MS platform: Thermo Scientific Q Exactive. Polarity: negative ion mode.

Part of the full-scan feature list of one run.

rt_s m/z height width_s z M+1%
853 73.029 5.1e5 182 - -
854 97.001 8.9e5 22 - -
854 97.007 2.2e5 8 - -
856 143.108 3.8e5 27 - -
861 74.025 7.7e5 32 - -
863 96.938 7.7e5 7 - -
868 241.961 2.6e5 37 - -
870 244.059 8.4e5 35 - -
870 378.013 4.6e5 35 - -
870 182.059 4.4e5 32 - -
870 218.036 3.9e5 37 - -
870 324.083 3.1e5 37 1 14
870 425.146 3.1e5 25 1 14
870 362.039 2.3e5 40 - -
871 122.985 3.7e5 40 - -
871 337.001 3.2e5 27 1 12
871 98.967 2.3e5 111 - -
873 76.970 2.9e5 28 - -
873 241.957 2.2e5 8 - -
873 242.197 2.1e5 12 - -
874 96.934 2.1e5 15 - -
883 97.006 2.1e5 32 - -
886 97.000 6.4e5 28 - -
886 143.108 3.9e5 96 - -
888 96.940 2.2e5 14 - -
891 74.025 6.6e5 14 1 4
895 76.970 3.4e5 71 - -
898 96.939 4.6e5 9 - -
903 97.000 5.4e5 6 - -
904 112.986 8.1e5 178 - -
905 134.895 6.4e5 105 - -
908 119.017 1.4e6 199 - -
908 96.940 4.9e5 2 - -
909 74.025 5.4e5 4 - -
911 97.000 5.1e5 7 - -
913 97.000 5.0e5 1 - -
913 194.906 1.3e6 62 - -
914 96.939 4.9e5 3 - -
915 74.025 5.7e5 9 - -
915 96.940 4.0e5 2 - -
917 96.939 4.8e5 2 - -
917 106.041 3.8e5 1 - -
917 96.999 3.5e5 2 - -
918 96.939 4.8e5 1 - -
918 195.906 2.1e5 58 - -
921 74.025 5.9e5 6 - -
922 97.000 4.8e5 7 - -
922 235.954 2.3e5 53 - -
923 96.940 4.8e5 5 - -
923 125.900 2.0e5 9 - -
924 96.939 4.4e5 2 - -
925 134.865 3.7e5 21 - -
925 97.000 4.7e5 3 - -
926 74.025 5.3e5 4 - -
927 96.939 4.7e5 2 - -
928 132.868 5.8e5 23 - -
929 97.000 5.0e5 2 - -
932 97.000 5.0e5 5 - -
933 74.025 5.5e5 12 - -
935 97.000 5.4e5 4 - -
937 97.000 5.7e5 2 - -
937 125.900 2.5e5 19 - -
938 105.038 1.3e6 205 - -
939 96.939 6.3e5 1 - -
940 97.001 6.1e5 3 - -
942 97.006 2.0e5 5 - -
943 97.000 7.2e5 3 - -
944 125.900 2.1e5 4 - -
945 74.025 4.9e5 3 1 4
945 96.933 2.3e5 4 - -
946 97.006 2.4e5 3 - -
948 196.895 2.0e6 67 - -
949 96.933 2.4e5 1 - -
949 76.970 2.1e5 2 - -
949 96.940 7.2e5 2 - -
949 97.001 6.2e5 2 - -
950 197.895 2.3e5 66 - -
950 96.999 2.8e5 2 - -
950 97.006 2.5e5 6 - -
951 97.000 8.9e5 7 - -
952 96.933 2.6e5 6 - -
953 96.934 2.3e5 2 - -
955 97.006 2.8e5 1 - -
955 75.009 1.2e6 324 - -
955 96.939 9.2e5 2 - -
956 74.025 4.8e5 10 - -
956 76.970 2.1e5 12 - -
958 96.933 2.9e5 5 - -
959 97.007 2.5e5 5 - -
960 98.972 3.8e5 36 - -
960 97.000 9.4e5 11 - -
960 106.041 2.5e5 2 - -
961 176.936 1.7e6 57 - -
961 74.025 4.4e5 1 - -
961 122.033 2.5e5 8 - -
962 96.934 2.3e5 2 - -
962 412.883 3.0e5 49 - -
963 292.924 9.8e5 43 - -
963 96.939 9.3e5 2 - -
963 97.006 2.8e5 3 - -
964 123.902 3.6e5 6 - -
964 96.933 2.7e5 2 - -
965 98.974 5.2e5 74 - -
965 74.025 4.3e5 3 - -
965 96.939 8.9e5 4 - -
965 194.937 2.7e5 64 - -
966 97.006 2.6e5 1 - -
966 76.970 2.3e5 13 - -
967 96.934 2.4e5 2 - -
967 97.006 2.8e5 2 - -
968 74.025 4.3e5 4 - -
968 96.933 2.8e5 4 - -
968 97.006 2.6e5 3 - -
968 97.000 8.9e5 10 - -
970 96.939 9.0e5 3 - -
970 96.999 6.0e5 2 - -
970 334.880 2.5e5 57 - -
970 96.961 1.1e6 37 - -
970 123.902 3.2e5 26 - -
971 96.934 2.6e5 4 - -
971 122.033 2.7e5 11 - -
972 97.006 2.5e5 4 - -
974 96.939 8.1e5 6 - -
974 96.933 2.6e5 3 - -
975 74.025 4.6e5 3 - -
975 222.135 3.7e5 31 - -
975 96.940 7.5e5 2 - -
976 97.001 7.3e5 2 - -
977 96.933 2.4e5 5 - -
979 96.940 6.6e5 3 - -
979 74.025 3.6e5 2 - -
981 97.000 7.8e5 6 - -
982 96.939 7.5e5 5 - -
984 96.933 2.2e5 6 - -
985 96.939 7.4e5 3 - -
985 74.025 4.1e5 6 - -
986 97.006 2.1e5 10 - -
986 97.000 7.1e5 3 - -
987 74.025 3.9e5 5 - -
987 254.913 9.0e5 70 - -
988 96.940 6.3e5 2 - -
991 96.939 6.6e5 3 - -
991 74.025 4.0e5 2 - -
992 97.000 6.6e5 3 - -
994 96.939 6.3e5 2 - -
994 74.025 4.2e5 2 1 6
995 96.939 5.9e5 3 - -
996 97.000 6.0e5 3 - -
997 74.025 4.0e5 3 - -
998 97.000 6.0e5 3 - -
1000 96.939 6.1e5 3 - -
1000 74.025 4.1e5 3 - -
1000 314.881 2.6e5 40 - -
1001 96.939 5.5e5 2 - -
1001 97.000 4.6e5 2 - -
1001 274.873 3.3e5 37 - -
1001 252.924 2.9e5 23 - -
1001 272.884 2.8e5 22 - -
1001 96.940 5.5e5 7 - -
1003 194.906 1.4e6 29 - -
1003 76.970 3.2e5 34 - -
1003 97.000 5.6e5 5 - -
1004 195.906 2.3e5 27 - -
1004 270.003 2.6e5 36 - -
1004 95.980 4.0e5 182 - -
1007 156.001 7.0e5 203 - -
1007 235.954 3.5e5 3 - -
1008 120.035 5.2e5 207 - -
1008 96.939 5.1e5 5 - -
1008 83.025 3.5e5 27 - -
1008 76.970 2.8e5 10 - -
1008 140.954 2.4e5 2 - -
1009 106.041 6.1e5 7 1 7
1009 120.038 6.0e5 421 - -
1009 100.986 4.4e5 3 - -
1009 156.998 5.0e5 200 - -
1009 116.973 4.4e5 3 - -
1009 141.070 1.2e6 1 - -
1009 115.040 1.0e6 330 - -
1009 140.962 6.2e5 4 - -
1010 97.001 4.6e5 4 - -
1010 74.025 4.2e5 15 - -
1010 122.033 2.9e5 13 - -
1011 143.108 3.5e5 54 - -
1011 100.986 7.1e5 3 - -
1011 141.082 5.7e5 2 - -
1011 134.973 2.3e5 8 - -
1012 96.939 4.0e5 2 - -
1012 100.986 7.5e5 7 - -
1012 129.056 7.1e5 343 - -
1012 162.960 6.9e5 7 - -
1012 188.939 2.9e5 7 - -
1013 119.017 1.2e6 2 - -
1013 120.035 5.3e5 16 - -
1013 276.950 2.1e5 9 - -
1013 220.945 2.4e5 7 - -
1013 298.932 5.3e5 11 - -
1013 144.975 5.1e5 13 - -
1013 228.932 3.5e5 6 - -
1013 302.948 2.5e5 7 - -
1014 75.009 1.1e6 3 - -
1014 158.939 2.6e5 4 - -
1014 116.973 1.7e6 4 - -
1015 121.031 1.8e6 82 1 3
1015 116.929 1.5e6 4 - -
1015 310.935 3.9e5 6 - -
1015 240.947 3.3e5 8 - -
1015 299.006 2.4e5 9 - -
1015 227.087 2.3e5 227 - -
1015 136.991 2.2e5 189 - -
1015 126.905 1.7e6 8 - -
1015 176.984 1.6e6 13 - -
1015 270.943 1.0e6 7 - -
1015 258.987 6.3e5 10 - -
1015 156.005 3.5e5 72 - -
1015 145.971 2.2e5 3 - -
1015 101.981 6.4e5 4 - -
1015 262.955 6.1e5 12 - -
1015 232.979 3.9e5 6 - -
1015 96.977 2.5e5 9 - -
1016 89.024 1.8e6 3 - -
1016 154.947 3.8e5 5 - -
1016 179.976 2.7e5 9 - -
1016 306.919 2.1e5 6 - -
1016 119.017 1.4e6 3 - -
1016 96.940 2.9e5 6 - -
1016 154.062 1.6e6 23 - -
1016 116.072 1.5e6 16 - -
1016 392.938 2.5e5 7 - -
1016 235.954 2.4e5 4 - -
1016 172.958 1.5e6 5 - -
1016 352.946 1.1e6 9 - -
1016 247.985 6.1e5 14 - -
1016 344.959 5.6e5 13 - -
1016 380.935 3.4e5 9 - -
1016 216.060 2.8e5 2 - -
1017 200.955 7.7e5 18 - -
1017 140.956 6.1e5 3 - -
1017 304.940 5.5e5 12 - -
1017 82.003 3.0e5 4 - -
1017 330.964 2.6e5 2 - -
1017 173.957 2.3e5 4 - -
1017 119.017 1.7e6 1 - -
1018 196.994 4.5e5 5 - -
1018 474.941 2.2e5 4 - -
1018 556.944 2.2e5 6 - -
1019 223.128 1.1e6 3 - -
1019 434.949 9.5e5 9 1 8
1019 99.038 3.3e5 6 - -
1019 120.017 2.1e5 2 - -
1019 450.980 1.8e6 23 - -
1019 89.024 1.7e6 15 - -
1019 494.970 5.5e5 16 - -
1019 524.967 3.1e5 2 - -
1019 98.975 3.1e5 6 - -
1019 180.931 3.1e5 7 - -
1019 412.967 2.9e5 10 - -
1019 139.727 2.7e5 4 - -
1019 223.124 1.1e6 1 - -
1019 262.875 2.2e5 6 - -
1019 82.003 3.6e5 3 - -
1019 422.968 2.1e5 4 - -
1019 587.964 2.0e5 2 - -
1020 386.943 6.2e5 13 - -
1020 304.849 4.9e5 3 - -
1020 534.982 3.4e5 2 - -
1020 98.974 3.0e5 5 - -
1020 330.989 2.8e5 6 - -
1020 622.917 2.3e5 5 - -
1020 224.999 9.1e5 39 - -
1020 99.038 3.2e5 6 - -
1020 74.024 3.1e5 3 - -
1020 369.981 2.7e5 7 - -
1020 263.148 2.7e5 5 - -
1020 345.222 2.1e5 4 - -
1020 115.040 1.0e6 9 - -
1020 516.952 9.6e5 11 - -
1020 329.988 6.9e5 20 - -
1020 227.005 4.2e5 6 - -
1021 342.979 1.5e6 54 - -
1021 180.038 5.3e5 8 - -
1021 120.017 3.2e5 3 - -
1021 248.986 2.3e5 9 - -
1021 138.988 2.1e5 4 - -
1021 304.851 9.0e5 2 - -
1021 166.984 7.5e5 10 - -
1021 386.781 3.8e5 4 - -
1021 554.991 3.4e5 3 - -
1021 262.877 2.8e5 2 - -
1021 106.041 7.3e5 1 - -
1021 222.895 3.3e5 8 - -
1021 97.026 2.4e5 2 - -
1021 552.928 2.2e5 3 - -
1021 304.824 2.1e5 5 - -
1022 222.911 1.4e6 2 1 5
1022 118.041 2.4e5 2 - -
1022 447.967 2.3e5 13 - -
1022 213.086 1.9e6 16 1 10
1022 100.010 5.2e5 20 - -
1022 603.973 2.5e5 3 - -
1022 681.960 2.5e5 4 - -
1022 305.195 1.0e6 3 1 8
1022 197.049 6.6e5 9 - -
1022 236.065 3.9e5 6 - -
1022 638.947 3.6e5 11 - -
1022 263.149 2.6e5 3 - -
1022 464.471 2.2e5 2 - -
1023 223.128 1.6e6 3 - -
1023 183.014 3.8e5 10 - -
1023 181.088 3.5e5 9 - -
1023 295.089 6.0e5 19 - -
1023 306.019 5.5e5 6 - -
1023 483.966 3.5e5 1 - -
1023 201.020 2.1e5 3 - -
1023 223.147 5.0e5 7 - -
1023 387.272 5.0e5 3 - -
1023 305.226 3.6e5 7 - -
1023 121.014 2.8e5 4 - -
1023 511.026 2.4e5 5 - -
1024 463.969 5.3e5 7 - -
1024 533.950 2.2e5 3 - -
1024 265.075 3.4e5 6 - -
1024 720.951 3.2e5 2 - -
1024 226.028 2.0e5 5 - -
1025 532.983 1.8e6 29 - -
1025 182.013 1.3e6 39 - -
1025 598.955 1.1e6 14 1 7
1025 307.998 4.0e5 7 - -
1025 616.986 2.8e5 2 - -
1025 468.705 2.7e5 2 - -
1025 222.914 2.0e6 4 - -
1025 304.853 1.5e6 4 1 7
1025 386.785 7.7e5 3 - -
1025 576.973 6.4e5 19 - -
1025 554.014 3.8e5 3 - -
1025 451.987 3.4e5 2 - -
1025 262.877 2.8e5 4 - -
1025 878.960 2.6e5 2 - -
1025 344.811 2.3e5 3 - -
1025 424.982 2.7e5 4 - -
1025 587.965 2.7e5 2 - -
1025 741.981 2.2e5 4 - -
1026 118.970 1.2e6 34 - -
1026 304.821 4.6e5 3 - -
1026 120.017 4.0e5 5 - -
1026 103.040 3.4e5 4 - -
1026 628.968 3.4e5 4 - -
1026 505.473 3.2e5 7 - -
1026 459.095 3.1e5 7 - -
1026 109.041 2.3e5 2 - -
1026 386.738 2.3e5 3 - -
1026 504.971 1.1e6 17 - -
1026 468.946 6.9e5 21 - -
1026 377.092 4.2e5 11 - -
1026 758.966 3.6e5 3 - -
1026 203.033 2.8e5 4 - -
1026 659.978 2.8e5 2 - -
1026 99.038 2.7e5 3 - -
1026 196.983 2.7e5 3 - -
1026 681.460 2.7e5 3 - -
1026 513.488 4.0e5 2 - -
1026 796.959 3.5e5 3 - -
1026 263.149 2.9e5 3 - -
1026 345.221 2.6e5 2 - -
1026 320.971 2.5e5 8 - -
1026 786.922 2.3e5 2 - -
1027 106.041 1.0e6 2 - -
1027 387.273 8.3e5 4 - -
1027 82.003 5.2e5 2 - -
1027 225.995 4.7e5 10 - -
1027 144.024 4.3e5 8 - -
1027 181.087 3.0e5 3 - -
1027 602.978 2.1e5 3 - -
1027 680.958 1.4e6 27 - -
1027 78.959 1.4e6 5 - -
1027 658.976 1.2e6 23 - -
1027 632.952 6.2e5 28 - -
1027 305.227 5.3e5 2 - -
1027 524.967 4.3e5 4 - -
1027 705.985 4.1e5 1 - -
1027 390.001 3.9e5 7 - -
1027 534.995 3.3e5 2 - -
1027 171.028 2.8e5 3 - -
1027 541.098 2.5e5 2 - -
1027 307.003 2.5e5 3 - -
1027 115.007 2.2e5 2 - -
1027 480.968 3.4e5 8 - -
1027 469.360 3.3e5 2 - -
1027 669.971 2.9e5 1 - -
1027 387.317 2.8e5 3 - -
1027 624.483 2.6e5 3 - -
1027 142.084 2.1e5 2 - -
1027 586.975 1.5e6 30 - -
1027 714.956 7.6e5 8 - -
1027 471.985 4.8e5 3 - -
1027 592.977 3.1e5 3 - -
1027 142.325 2.5e5 5 - -
1027 640.458 2.3e5 4 - -
1027 97.027 2.3e5 5 - -
1027 248.997 2.1e5 3 - -
